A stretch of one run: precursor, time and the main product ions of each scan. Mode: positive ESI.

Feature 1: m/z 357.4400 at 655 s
Top: 209.0973, 283.1576, 339.1931 | High: 137.0570, 197.0472, 249.0334, 265.1797, 296.9888 | Mid: 269.0923, 295.2686

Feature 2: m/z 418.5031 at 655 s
Top: 376.4566, 377.4595 | Mid: 357.4403 | Low: 98.9754, 358.3122, 358.3530

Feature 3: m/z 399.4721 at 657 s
Top: 299.1151 | Mid: 198.9858, 255.1948, 311.2689, 339.2347, 367.2344, 376.3867, 381.2697, 382.3460 | Low: 300.1176

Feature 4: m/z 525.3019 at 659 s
Top: 184.0736 | High: 104.1070, 107.9667 | Mid: 185.0768, 440.4459, 506.3597, 507.3637 | Low: 105.1103, 197.0784, 312.2306

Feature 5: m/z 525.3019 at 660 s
Top: 507.3459 | High: 506.4666, 508.3737 | Mid: 183.9479, 440.3827, 465.4648, 467.3858, 493.2110, 516.4835 | Low: 421.2097

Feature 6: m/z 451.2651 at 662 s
Top: 433.3171 | High: 432.3944 | Mid: 363.2821, 391.3048, 393.3171, 405.3410, 410.2110, 415.3160, 419.2964, 434.4021

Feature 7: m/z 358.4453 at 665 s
Top: 340.2661, 341.2642 | High: 210.1412, 270.1201, 298.2366 | Mid: 138.1342, 198.0183, 255.2180, 311.2591, 326.2613

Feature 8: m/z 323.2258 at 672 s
Top: 305.0987 | High: 263.0820 | Mid: 169.1956, 179.1459, 209.1293, 235.1591, 238.2326, 265.1068, 277.1793, 287.0440

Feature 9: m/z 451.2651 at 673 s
Top: 433.2661 | Mid: 122.9779, 377.1362, 391.2793, 393.2275, 410.1466, 415.2361, 419.1737, 432.3570, 434.2917

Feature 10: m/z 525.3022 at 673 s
Top: 184.0737 | High: 104.1070 | Mid: 105.1103, 185.0769, 506.3555, 507.3615 | Low: 93.1199, 162.0591, 419.6871, 437.0327

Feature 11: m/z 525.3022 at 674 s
Top: 507.3814 | High: 465.2899, 508.3606 | Mid: 393.1725, 466.2964, 467.3250, 489.5250, 493.3182, 506.3987, 516.3815

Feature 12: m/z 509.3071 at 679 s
Top: 491.3203 | High: 449.1742, 490.4039, 492.3986 | Mid: 417.1387, 421.2055, 435.2040, 450.0472, 451.2000, 463.4490

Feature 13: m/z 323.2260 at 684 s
Top: 305.2235 | High: 306.1068 | Mid: 123.0135, 193.1443, 262.9929, 264.2752, 265.1410, 277.1768, 287.2788, 291.0852

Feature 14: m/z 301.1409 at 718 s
Top: 301.1432 | Low: 133.1011, 161.1322, 175.1476, 189.1642, 240.2327

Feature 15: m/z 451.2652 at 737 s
Top: 433.3017 | High: 391.2106 | Mid: 327.1390, 365.9787, 377.2541, 393.4288, 415.3877, 419.3322, 432.4153, 434.3572

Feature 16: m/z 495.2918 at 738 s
Top: 477.2978 | High: 439.2399, 476.4137 | Mid: 341.3051, 407.2468, 421.1895, 435.1848, 436.2400, 437.3110, 478.4188

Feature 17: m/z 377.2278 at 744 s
Top: 359.2287 | High: 195.0756, 317.2133, 321.2675, 335.1472, 341.3746, 360.3502 | Mid: 261.1232, 319.2667, 369.3134

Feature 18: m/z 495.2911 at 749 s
Top: 439.1981, 477.3211 | High: 434.9760, 436.1436, 476.3980, 478.4489 | Mid: 341.3365, 437.1354, 459.3062, 463.1773

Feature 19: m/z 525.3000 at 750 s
Top: 507.3607 | High: 465.2964, 508.1730 | Mid: 425.2218, 440.3908, 467.3469, 489.4566, 493.3958, 508.9512, 516.4338

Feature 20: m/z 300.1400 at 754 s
Top: 282.1793, 283.3256 | Mid: 194.1620, 200.1726, 212.2073, 214.9651, 240.1667, 241.0302, 268.2100, 272.3144

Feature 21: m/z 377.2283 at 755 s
Top: 261.0438, 321.1248 | High: 265.0627, 279.0537 | Mid: 200.1324, 217.0527, 235.0642 | Low: 92.9848, 96.1072, 162.8125

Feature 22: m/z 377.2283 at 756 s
Top: 321.1067, 359.2927 | High: 195.1508, 317.1492 | Mid: 123.0397, 151.1753, 261.0079, 289.1534, 319.1469, 360.2784

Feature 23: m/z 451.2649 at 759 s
Top: 433.2814 | Mid: 351.4110, 365.9263, 377.1685, 391.0513, 393.2241, 409.4824, 419.1799, 432.3251, 434.2229

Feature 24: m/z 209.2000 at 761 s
Top: 148.9509, 191.0482 | High: 167.0931, 191.9851 | Mid: 118.9448, 135.1265, 139.1859, 163.1449, 166.1177, 181.0976

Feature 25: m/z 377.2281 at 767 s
Top: 261.0435, 279.0536 | Mid: 109.1011, 123.0813, 216.9496, 217.0537, 235.0648, 289.9273, 321.1250, 359.2971

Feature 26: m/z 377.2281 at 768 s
Top: 359.2419 | Mid: 239.0772, 260.9588, 295.2228, 317.1750, 318.0452, 319.3733, 336.2384, 341.2869, 360.3051

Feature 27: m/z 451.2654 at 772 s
Top: 433.2602 | High: 432.4777 | Mid: 367.0842, 377.1848, 391.1646, 393.1856, 415.2659, 419.3372, 421.7328, 434.2449

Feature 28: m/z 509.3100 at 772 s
Top: 490.9463 | Mid: 123.0426, 123.1163, 138.0855, 211.8998, 242.9367, 345.0938, 469.3554

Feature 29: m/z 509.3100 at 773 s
Top: 491.4498 | High: 449.3536, 473.2816, 490.4066, 492.4071 | Mid: 424.0628, 450.2192, 451.2324, 459.4621, 477.3217

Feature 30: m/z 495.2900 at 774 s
Top: 439.1765, 477.1865 | Mid: 407.2810, 421.1345, 435.1724, 436.1324, 437.1967, 449.2446, 453.4746, 478.3592

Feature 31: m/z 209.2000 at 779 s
Top: 191.0040 | High: 149.0241, 166.9514 | Mid: 98.9887, 121.0973, 135.0321, 139.1015, 151.0375, 177.0378, 192.2176

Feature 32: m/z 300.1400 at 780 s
Top: 282.1529, 283.1460 | High: 240.0825 | Mid: 204.8310, 225.1703, 226.2506, 241.1196, 254.2055, 268.2012, 271.1753

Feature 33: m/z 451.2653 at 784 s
Top: 433.3256 | Mid: 151.0883, 351.3524, 391.2485, 406.9318, 409.7430, 415.4258, 419.3380, 432.2290, 434.3179

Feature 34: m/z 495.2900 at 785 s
Top: 439.2042 | Mid: 91.1277, 97.0136, 109.1017, 168.2191, 215.8372, 281.0163, 299.8800, 383.1378, 489.7711

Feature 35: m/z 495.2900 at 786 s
Top: 439.1669, 477.2092 | High: 435.0769, 478.4567 | Mid: 421.0286, 436.0527, 437.0473, 459.2629, 460.3006, 486.8478

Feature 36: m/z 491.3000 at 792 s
Top: 473.3586 | High: 403.1336, 482.7278 | Mid: 239.1925, 417.1974, 433.2609, 459.2748, 472.1726, 474.3638, 491.3033

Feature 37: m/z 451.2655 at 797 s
Top: 433.2741 | Mid: 365.2581, 377.1901, 391.2104, 393.3109, 405.1773, 415.1394, 419.3094, 432.5089, 434.3844

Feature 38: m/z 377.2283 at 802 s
Top: 261.0433 | High: 279.0538 | Mid: 93.8636, 121.1019, 160.8931, 217.0530, 222.8184, 235.0637, 297.1262, 368.9029

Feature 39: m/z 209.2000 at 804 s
Top: 191.0146 | High: 139.1817, 149.0219, 167.0832, 182.2086 | Mid: 100.1388, 151.0889, 163.1465, 173.1773, 177.0819

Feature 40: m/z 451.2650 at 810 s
Top: 90.8586, 93.9638, 123.0408, 154.8241, 323.7301, 341.6942, 433.0170 | High: 283.8116

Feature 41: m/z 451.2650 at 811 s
Top: 433.2176 | Mid: 125.0372, 349.3982, 391.3545, 393.2022, 410.2148, 415.3172, 419.3411, 434.3004, 437.2726

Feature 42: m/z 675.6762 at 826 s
Top: 184.0735 | High: 185.0771 | Mid: 186.0778, 338.3416 | Low: 303.3038, 321.3159

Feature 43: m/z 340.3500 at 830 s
Top: 323.3284 | High: 305.3281 | Mid: 304.2981, 322.3270 | Low: 149.1444, 171.1148, 242.2884, 256.2977, 270.3138, 284.3478

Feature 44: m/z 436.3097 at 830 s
Top: 376.2891, 436.3099 | Mid: 394.2997 | Low: 98.9753

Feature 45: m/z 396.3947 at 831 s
Top: 97.1005, 109.1015, 123.1160, 172.0076, 337.1159, 355.1249, 376.2879 | High: 95.0850, 172.1783, 186.0216

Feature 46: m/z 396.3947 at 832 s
Top: 378.2605 | High: 336.1637, 379.2581 | Mid: 254.2176, 309.2800, 310.3157, 337.2077, 354.2749, 360.2259, 376.3442

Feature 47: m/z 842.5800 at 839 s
Top: 757.3588 | High: 183.9978, 720.9578, 754.3447, 779.3475, 782.5309, 784.6302, 798.1351, 808.5949, 823.4266

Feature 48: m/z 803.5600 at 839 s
Top: 219.1747, 220.1780 | High: 184.0737 | Mid: 185.0763, 221.1808 | Low: 170.0071, 190.9487, 271.1148, 385.2252, 755.0751

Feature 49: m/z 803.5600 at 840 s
Top: 219.1270, 220.1307 | High: 786.4637 | Mid: 203.0750, 204.1166, 221.1364, 730.3764, 785.7322 | Low: 560.9395, 784.8226

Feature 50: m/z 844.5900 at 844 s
Top: 785.4992, 826.6458 | High: 784.8589, 827.5475 | Mid: 555.3912, 759.2606, 765.0948, 786.4563, 812.5366, 825.9771

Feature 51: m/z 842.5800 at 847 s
Top: 824.5423 | High: 184.1702, 712.8743, 754.3338, 757.5316, 805.5965, 806.6255, 810.6266, 825.4656 | Mid: 807.7399

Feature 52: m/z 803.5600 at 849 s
Top: 219.1019, 220.0412 | High: 786.4145 | Mid: 203.1177, 221.0907, 730.2907, 743.6149, 784.7729, 785.7699, 803.5671

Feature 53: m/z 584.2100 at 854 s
Top: 237.0795 | High: 238.0801, 239.0763 | Mid: 311.0985, 313.0959 | Low: 312.0985

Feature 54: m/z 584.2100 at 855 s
Top: 535.0071 | Mid: 237.0139, 238.0291, 239.0082 | Low: 311.0449, 313.1164, 371.1255, 373.0230, 567.4024

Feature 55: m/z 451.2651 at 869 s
Top: 433.3977 | Mid: 391.2385, 393.1842, 410.2583, 415.2506, 419.3255, 423.3630, 432.4147, 434.3957, 442.8103

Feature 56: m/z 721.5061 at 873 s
Top: 538.4587 | High: 184.0733, 662.4525 | Mid: 123.0409, 137.0577, 146.9822, 181.0830, 185.0778, 195.1000, 688.2224

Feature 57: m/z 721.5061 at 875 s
Top: 662.4054 | High: 703.4925 | Mid: 591.3491, 645.3423, 661.3788, 663.1262, 667.5969, 685.6782, 702.7028, 704.5025

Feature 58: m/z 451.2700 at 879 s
Top: 433.3212 | High: 391.2293 | Mid: 123.1132, 351.0755, 365.9966, 393.1669, 415.3210, 419.3622, 432.4157, 434.3560

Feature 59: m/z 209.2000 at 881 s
Top: 149.0144, 191.0470 | High: 166.8868 | Mid: 121.1419, 123.0501, 139.1345, 150.0594, 151.1252, 176.9594, 182.1704

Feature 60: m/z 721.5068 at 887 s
Top: 184.0734 | High: 185.0769 | Mid: 186.0776, 538.4591, 662.4498 | Low: 123.0415, 124.9994, 137.0577

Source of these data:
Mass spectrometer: LTQ Velos ETD
Study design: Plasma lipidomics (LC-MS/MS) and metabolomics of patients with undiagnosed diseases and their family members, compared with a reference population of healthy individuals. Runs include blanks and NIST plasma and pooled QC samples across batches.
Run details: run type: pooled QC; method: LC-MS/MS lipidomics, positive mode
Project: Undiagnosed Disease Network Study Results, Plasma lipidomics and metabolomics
